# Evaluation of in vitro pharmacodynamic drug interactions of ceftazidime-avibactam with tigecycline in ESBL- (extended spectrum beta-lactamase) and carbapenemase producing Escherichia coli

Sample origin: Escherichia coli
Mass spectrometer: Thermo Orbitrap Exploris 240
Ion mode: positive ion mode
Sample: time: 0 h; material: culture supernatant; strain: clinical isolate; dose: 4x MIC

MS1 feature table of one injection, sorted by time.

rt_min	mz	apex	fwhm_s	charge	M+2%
5.55	585.3592	8.5e5	7	1	-
5.57	209.1282	6.2e6	10	1	-
5.57	343.2335	1.5e6	11	1	-
5.57	588.3018	9.5e5	8	1	-
5.57	467.2606	7.7e5	7	-	-
5.57	430.2735	6.9e5	20	-	-
5.58	394.1967	2.2e6	8	1	-
5.58	575.3211	1.8e6	10	1	-
5.58	511.2501	1.8e6	8	1	-
5.58	490.1845	1.5e6	6	1	-
5.58	640.4015	1.2e6	9	-	-
5.58	322.1755	1.1e6	5	-	-
5.58	159.0761	9.6e5	8	-	-
5.58	215.1320	9.2e5	20	-	-
5.58	274.1871	7.0e5	5	-	-
5.60	120.0805	4.8e6	5	-	-
5.60	212.1391	2.0e6	9	1	-
5.60	295.1516	7.0e5	8	-	-
5.61	444.2123	6.2e6	7	1	5
5.61	150.0581	4.2e6	23	-	-
5.61	669.3591	8.8e5	6	1	-
5.61	226.1482	8.6e5	11	-	-
5.64	373.1600	2.3e6	9	1	-
5.64	596.3390	2.3e6	10	1	9
5.64	589.3219	1.4e6	6	1	-
5.64	118.0831	1.3e6	8	-	-
5.66	521.2598	1.0e6	6	1	-
5.66	344.1924	9.8e5	8	-	-
5.66	644.3308	8.9e5	8	1	-
5.67	132.0653	1.5e6	68	-	-
5.67	182.0809	1.0e6	7	-	-
5.67	237.0866	6.6e5	6	-	-
5.69	408.2124	9.4e5	10	1	-
5.70	255.1582	1.0e6	9	-	-
5.70	118.0683	7.1e5	9	-	-
5.72	87.0996	1.8e6	25	-	-
5.72	257.1465	6.4e5	14	-	-
5.74	452.2497	4.1e6	8	1	-
5.74	488.3183	2.2e6	7	1	-
5.74	358.1605	1.7e6	7	1	-
5.74	215.0945	7.3e5	9	-	-
5.75	227.1023	5.9e6	12	1	-
5.77	216.1357	2.8e6	7	-	-
5.78	378.2018	3.6e6	31	-	-
5.78	118.0885	1.9e6	8	-	-
5.78	454.2655	1.4e6	7	1	-
5.78	119.0830	9.4e5	14	-	-
5.78	118.1033	7.7e5	9	-	-
5.78	102.0547	6.7e5	56	-	-
5.80	314.2182	4.9e6	9	1	-
5.80	150.0580	4.7e6	6	-	-
5.80	118.0888	1.7e6	6	-	-
5.80	377.1847	7.4e5	7	-	-
5.80	118.0902	7.4e5	11	-	-
5.81	577.2968	1.7e6	9	1	-
5.81	547.3524	1.2e6	17	-	-
5.83	431.2971	3.2e6	8	1	-
5.83	215.0964	2.3e6	8	-	-
5.83	215.1257	1.5e6	8	-	-
5.83	592.3328	1.2e6	8	-	-
5.83	215.1558	1.1e6	11	-	-
5.83	215.1531	1.1e6	7	-	-
5.83	215.1214	1.1e6	8	-	-
5.83	379.2052	8.0e5	29	-	-
5.84	237.1231	6.8e6	11	1	-
5.84	441.2338	2.8e6	16	1	-
5.84	206.1004	1.8e6	8	-	-
5.84	320.1632	8.9e5	8	-	-
5.86	216.1357	7.7e6	8	1	-
5.86	70.0637	5.0e6	10	1	-
5.86	329.1490	1.8e6	11	-	-
5.86	356.1577	1.7e6	7	-	-
5.86	329.1339	1.7e6	14	-	-
5.86	253.0943	7.7e5	6	-	-
5.86	543.2651	7.4e5	6	-	-
5.87	169.1333	1.8e6	8	-	-
5.87	340.1838	1.3e6	7	-	-
5.87	403.2544	9.0e5	12	-	-
5.89	588.3592	2.1e6	7	1	-
5.89	348.2024	1.4e6	7	-	-
5.89	74.0598	7.9e5	12	-	-
5.91	374.2280	5.6e6	6	1	-
5.91	133.0315	4.5e6	4	-	-
5.91	141.0656	2.5e6	8	-	-
5.91	182.0809	1.7e6	12	-	-
5.91	296.1681	1.6e6	7	-	-
5.91	447.2231	1.3e6	6	1	-
5.91	603.3699	1.2e6	6	-	-
5.92	500.3071	3.4e6	8	1	-
5.92	288.1912	1.9e6	8	1	-
5.92	502.3229	1.7e6	6	1	-
5.92	500.2231	1.6e6	7	1	-
5.92	611.3750	1.3e6	13	1	-
5.94	574.3435	2.3e6	10	1	-
5.94	566.3171	2.1e6	6	1	-
5.94	302.1494	2.0e6	6	1	-
5.94	136.0755	1.2e6	6	-	-
5.94	352.1862	9.5e5	8	-	-
5.95	104.0526	6.8e6	5	-	-
5.95	488.3072	4.2e6	6	1	-
5.95	495.2806	3.8e6	6	1	-
5.95	152.0538	3.4e6	5	-	-
5.95	397.2440	2.6e6	14	1	-
5.95	429.2702	2.0e6	13	-	-
5.95	617.3855	8.1e5	10	1	-
5.95	213.1597	6.6e5	11	-	-
5.97	274.1758	3.5e6	7	1	-
5.97	215.1335	1.9e6	5	-	-
5.97	76.0755	1.8e6	9	-	-
5.97	630.3156	1.5e6	6	1	-
5.97	144.1017	1.2e6	7	-	-
5.97	157.0969	1.2e6	16	-	-
5.97	559.3440	8.8e5	6	-	-
5.97	370.1732	7.2e5	18	-	-
5.98	546.3488	4.9e6	16	-	-
5.98	131.1177	2.2e6	10	1	-
5.98	497.2601	1.2e6	6	-	-
5.98	344.1449	1.0e6	7	-	-
5.98	61.0104	1.0e6	6	-	-
5.98	217.0969	8.5e5	6	-	-
5.98	150.0541	7.9e5	4	-	-
5.98	395.1685	6.9e5	10	-	-
5.98	427.2547	6.7e5	7	-	-
6.00	146.1174	7.8e6	5	-	-
6.00	357.2127	5.3e6	7	1	-
6.00	273.1554	7.8e5	19	-	-
6.00	623.3416	7.1e5	6	-	-
6.01	578.3208	3.4e6	6	1	-
6.01	681.3837	1.1e6	6	-	-
6.01	603.3161	8.4e5	6	1	-
6.03	471.2919	3.0e6	7	1	-
6.03	543.3126	1.8e6	8	1	-
6.03	248.1104	1.6e6	6	-	-
6.03	643.3468	1.2e6	6	1	-
6.03	355.1607	1.1e6	7	-	-
6.03	566.2995	8.4e5	8	1	-
6.03	61.7781	7.5e5	6	-	-
6.04	201.1231	6.3e6	9	1	-
6.04	173.1282	6.1e6	7	1	-
6.04	699.3401	5.9e6	6	1	8
6.04	721.3220	2.0e6	8	1	-
6.04	358.1604	1.8e6	8	1	-
6.04	248.1075	1.3e6	8	-	-
6.04	737.2957	8.3e5	7	-	-
6.06	471.2806	7.1e6	19	1	-
6.06	372.1558	6.0e6	9	-	-
6.06	655.3140	3.4e6	5	1	-
6.06	575.3211	2.0e6	7	1	-
6.06	376.1534	1.2e6	6	-	-
6.06	709.3783	7.1e5	7	-	-
6.07	511.2866	3.3e6	11	1	-
6.07	532.2790	2.6e6	8	1	-
6.07	677.2957	1.6e6	6	1	-
6.07	628.2996	1.1e6	8	-	-
6.07	606.3155	9.2e5	8	1	-
6.07	247.1004	8.3e5	9	-	-
6.07	424.2185	6.8e5	7	-	-
6.07	624.3048	6.4e5	5	-	-
6.07	463.2547	6.2e5	7	-	-
6.09	520.2791	5.9e6	7	1	4
6.09	378.2018	4.5e6	8	1	-
6.09	344.1036	3.6e6	7	1	-
6.09	328.1297	2.2e6	7	1	-
6.09	138.0547	1.7e6	10	-	-
6.09	611.2879	8.4e5	5	-	-
6.11	591.3160	6.8e6	5	1	-
6.11	102.0548	3.7e6	14	-	-
6.11	61.0105	2.6e6	12	-	-
6.11	531.2949	1.2e6	6	-	-
6.11	87.0261	8.6e5	13	-	-
6.11	224.1390	6.8e5	8	-	-
6.11	584.2736	6.4e5	4	-	-
6.12	330.2018	4.8e6	7	1	-
6.12	138.0483	1.9e6	12	-	-
6.12	505.2762	1.6e6	6	-	-
6.12	400.1861	1.6e6	6	-	-
6.12	667.3767	1.5e6	9	1	-
6.12	657.3241	1.2e6	6	1	-
6.12	613.2976	1.2e6	5	-	-
6.12	316.1974	1.2e6	9	-	-
6.12	151.0551	1.1e6	12	-	-
6.12	615.3698	8.1e5	7	-	-
6.12	508.2791	7.7e5	6	1	-
6.12	226.0820	6.4e5	9	-	-
6.14	211.1439	3.2e6	6	-	-
6.14	150.0619	2.6e6	12	-	-
6.14	183.1489	1.9e6	7	-	-
6.14	663.3697	1.2e6	6	1	-
6.14	197.1281	1.0e6	9	-	-
6.14	150.0829	9.1e5	13	-	-
6.14	403.2547	8.0e5	7	-	-
6.14	109.0631	7.8e5	13	-	-
6.14	71.5444	7.3e5	5	-	-
6.14	511.2189	6.7e5	13	-	-
6.15	308.1576	5.7e6	6	1	-
6.15	470.2965	3.6e6	7	1	-
6.15	287.1730	3.5e6	7	-	-
6.15	593.3255	2.9e6	5	1	-
6.15	645.3803	2.4e6	6	1	-
6.15	500.3072	2.4e6	7	-	-
6.15	151.0574	2.2e6	14	-	-
6.15	511.3231	1.7e6	6	1	-
6.15	251.1135	1.5e6	11	1	-
6.15	519.2548	1.2e6	8	1	-
6.15	245.1493	1.2e6	10	-	-
6.15	302.2069	9.3e5	7	-	-
6.15	609.3000	9.0e5	4	-	-
6.15	153.0571	8.8e5	11	-	-
6.15	465.2312	8.6e5	12	-	-
6.15	527.1927	8.1e5	10	-	-
6.15	378.1290	6.9e5	7	-	-
6.15	483.2917	6.5e5	13	-	-
6.17	150.0608	4.1e6	10	1	-
6.17	491.2497	3.3e6	6	1	-
6.17	286.1837	2.1e6	6	-	-
6.17	352.1862	1.7e6	6	-	-
6.17	444.2531	1.0e6	12	-	-
6.17	203.1437	9.5e5	9	-	-
6.17	601.3544	7.4e5	7	1	-
6.17	150.0642	6.7e5	11	-	-
6.18	400.2185	2.8e6	13	1	-
6.18	527.2815	1.9e6	7	1	-
6.18	556.3331	1.4e6	10	-	-
6.20	313.1211	1.0e6	7	-	-
6.20	74.0598	9.7e5	19	-	-
6.20	203.1450	8.1e5	9	-	-
6.20	481.2052	7.5e5	12	-	-
6.21	574.3436	3.7e6	18	-	-
6.21	419.1443	3.4e6	6	1	-
6.21	185.1282	1.1e6	10	-	-
6.21	308.1236	7.3e5	6	-	-
6.23	443.2494	4.8e6	14	-	-
6.23	200.1028	2.2e6	18	-	-
6.24	157.1333	3.1e6	9	1	-
6.24	457.2651	2.0e6	21	-	-
6.24	588.3591	1.4e6	6	1	-
6.24	369.2492	1.3e6	7	-	-
6.24	555.2439	1.3e6	15	1	-
6.24	733.4326	1.1e6	6	1	-
6.24	204.1361	9.3e5	9	-	-
6.24	457.2765	9.0e5	6	-	-
6.26	348.2025	7.5e6	13	1	-
6.26	209.1282	2.6e6	10	1	-
6.26	683.3708	1.1e6	15	1	-
6.26	599.3752	1.0e6	6	1	-
6.26	412.1838	8.7e5	6	-	-
6.26	396.2101	7.5e5	8	-	-
6.28	436.2163	8.2e5	11	-	-
6.28	508.2871	8.0e5	7	-	-
6.28	473.2818	7.0e5	8	-	-
6.28	227.1519	6.9e5	11	-	-
6.29	452.1900	7.5e5	8	1	-
6.31	456.2084	8.7e5	7	-	-
6.32	449.2389	6.3e6	11	1	-
6.32	414.2343	4.8e6	9	1	-
6.32	120.0806	4.2e6	27	-	-
6.32	585.3595	3.0e6	10	1	-
6.32	60.0555	2.3e6	9	-	-
6.32	429.2704	1.6e6	8	1	-
6.32	419.2608	1.5e6	9	-	-
6.32	74.0598	1.3e6	7	-	-
6.32	487.1946	1.0e6	11	-	-
6.32	471.2207	9.3e5	13	-	-
6.32	229.1180	6.4e5	15	-	-
6.34	226.1296	4.0e6	7	1	-
6.34	582.3237	3.3e6	8	1	-
6.34	441.2339	3.1e6	19	1	-
6.34	431.2496	1.1e6	7	1	-
6.34	195.0873	1.1e6	5	-	-
6.35	145.1082	5.2e6	7	-	-
6.35	172.0966	2.8e6	7	1	-
6.35	216.1359	1.3e6	9	-	-
6.35	215.1333	1.2e6	7	-	-
6.35	462.2342	1.1e6	7	1	-
6.35	312.1662	6.3e5	6	-	-
6.37	320.1713	5.3e6	7	1	-
6.37	120.0806	5.2e6	9	-	-
6.37	491.2495	4.7e6	7	1	-
6.37	575.3474	1.6e6	9	-	-
6.37	157.0969	1.3e6	8	-	-
6.37	215.1321	1.2e6	14	-	-
6.37	191.1177	1.2e6	5	-	-
6.37	215.1453	1.2e6	10	-	-
6.37	472.2756	1.1e6	8	-	-
6.37	238.1200	1.1e6	4	-	-
6.37	444.2446	1.0e6	11	1	-
6.37	225.1233	9.2e5	19	-	-
6.38	398.1683	7.0e6	7	1	7
6.38	382.1944	6.7e6	7	1	-
6.38	719.4170	5.5e6	6	1	9
6.38	243.1336	3.6e6	23	1	-
6.38	130.0496	3.1e6	8	-	-
6.38	638.3383	1.6e6	7	1	-
6.38	592.3540	1.4e6	6	1	-
6.38	361.2095	9.3e5	7	-	-
6.38	415.2658	9.3e5	7	-	-
6.38	102.0548	9.0e5	21	-	-
6.38	757.3728	8.3e5	6	-	-
6.40	741.3991	1.5e6	6	1	-
6.40	212.0374	1.1e6	6	-	-
6.40	288.1913	9.6e5	32	-	-
6.42	281.1492	4.0e6	7	1	-
6.42	380.1925	2.5e6	8	1	-
6.42	126.0772	1.7e6	7	-	-
6.42	132.1039	8.8e5	5	-	-
6.42	74.0586	7.9e5	12	-	-
6.42	327.1183	6.8e5	7	-	-
6.42	675.3906	6.6e5	12	1	-
6.43	255.1311	4.0e6	8	-	-
6.43	74.0599	2.7e6	9	-	-
6.43	238.1070	1.3e6	7	-	-
6.43	271.1052	1.2e6	6	-	-
6.43	397.2553	1.1e6	11	1	-
6.43	215.1461	7.4e5	15	-	-
6.45	187.1439	5.7e6	13	1	-
6.45	234.1464	2.3e6	11	-	-
6.45	499.2756	1.6e6	11	1	-
6.45	366.2020	1.6e6	6	1	-
6.46	488.2529	9.0e5	23	-	-
6.46	591.2863	6.8e5	6	-	-
6.48	359.1445	2.7e6	7	1	-
6.48	414.1662	8.6e5	6	-	-
6.49	233.1422	1.7e6	7	-	-
6.49	233.1432	1.5e6	5	-	-
6.49	530.3175	8.8e5	20	-	-
6.49	97.0759	7.2e5	14	-	-
6.49	371.2397	6.4e5	5	-	-
6.51	195.0874	2.1e6	14	-	-
6.51	456.2447	1.4e6	7	1	-
6.51	387.2597	1.2e6	7	-	-
6.51	415.2546	1.2e6	7	1	-
6.51	478.2055	8.2e5	8	-	-
6.51	556.3333	7.9e5	10	-	-
6.52	521.2709	2.3e6	6	1	-
6.52	100.0755	1.7e6	4	-	-
6.52	313.1213	1.3e6	6	-	-
6.52	419.2496	1.0e6	7	1	-
6.54	346.1968	1.7e6	11	1	-
6.54	148.0966	1.7e6	10	-	-
6.54	416.1787	1.7e6	6	1	-
6.54	462.2318	1.2e6	9	-	-
6.54	76.0940	1.2e6	6	-	-
6.54	249.1228	6.3e5	10	-	-
6.56	376.1861	2.4e6	8	1	-
6.56	199.1075	1.2e6	11	-	-
6.56	432.1526	1.1e6	6	-	-
6.57	353.1791	1.1e6	8	-	-
6.57	214.1548	8.7e5	11	-	-
6.57	175.1074	8.7e5	6	-	-
6.59	331.1971	4.9e6	7	1	-
6.59	412.1820	2.3e6	7	1	-
6.59	455.2493	1.3e6	8	1	-
6.59	344.1449	1.2e6	6	-	-
6.59	369.1528	9.6e5	7	-	-
6.59	118.0681	9.0e5	6	-	-
6.59	598.3179	8.7e5	10	-	-
6.60	448.2758	1.9e6	6	1	-
6.60	245.1605	1.7e6	7	-	-
6.60	529.2607	1.5e6	5	1	-
6.60	500.3071	6.3e5	15	-	-
6.62	529.2969	3.2e6	7	1	-
6.62	83.0489	1.3e6	5	-	-
6.62	403.2546	1.0e6	7	-	-
6.62	319.2052	8.8e5	11	-	-
6.63	421.2651	2.7e6	5	1	-
6.63	518.3176	1.6e6	11	1	-
6.63	241.1543	1.1e6	59	-	-
6.63	435.2805	8.4e5	7	-	-
6.63	653.3599	6.8e5	6	-	-
6.63	477.2910	6.6e5	7	-	-
6.63	607.3648	6.2e5	5	-	-
6.65	326.1680	2.9e6	6	1	-
6.65	342.1420	2.4e6	5	-	-
6.65	119.0830	2.0e6	9	-	-
6.65	317.1895	1.5e6	30	-	-
6.65	476.2232	1.4e6	6	-	-
6.65	245.1492	1.2e6	13	-	-
6.65	338.1681	1.2e6	10	-	-
6.65	308.1575	1.2e6	7	1	-
6.65	354.1420	9.7e5	11	-	-
6.65	313.1323	9.2e5	12	-	-
6.65	516.3017	8.8e5	13	-	-
6.65	324.1316	8.3e5	7	-	-
6.66	359.1444	2.4e6	8	1	-
6.66	401.1549	2.2e6	5	1	-
6.66	90.0548	1.9e6	15	-	-
6.66	118.0687	1.4e6	7	-	-
6.66	661.3751	1.2e6	6	-	-
6.66	518.2335	1.1e6	5	-	-
6.66	572.3281	6.9e5	6	-	-
6.66	396.1525	6.5e5	5	-	-
6.68	123.1027	5.5e6	12	-	-
6.68	156.0765	1.4e6	8	-	-
6.68	380.1786	1.1e6	6	-	-
6.70	76.0940	3.1e6	9	-	-
6.70	553.3333	2.3e6	20	1	-
6.70	383.2397	1.5e6	8	1	-
6.70	475.2214	1.1e6	6	-	-
6.70	683.3711	8.3e5	11	-	-
6.70	675.3912	6.8e5	6	-	-
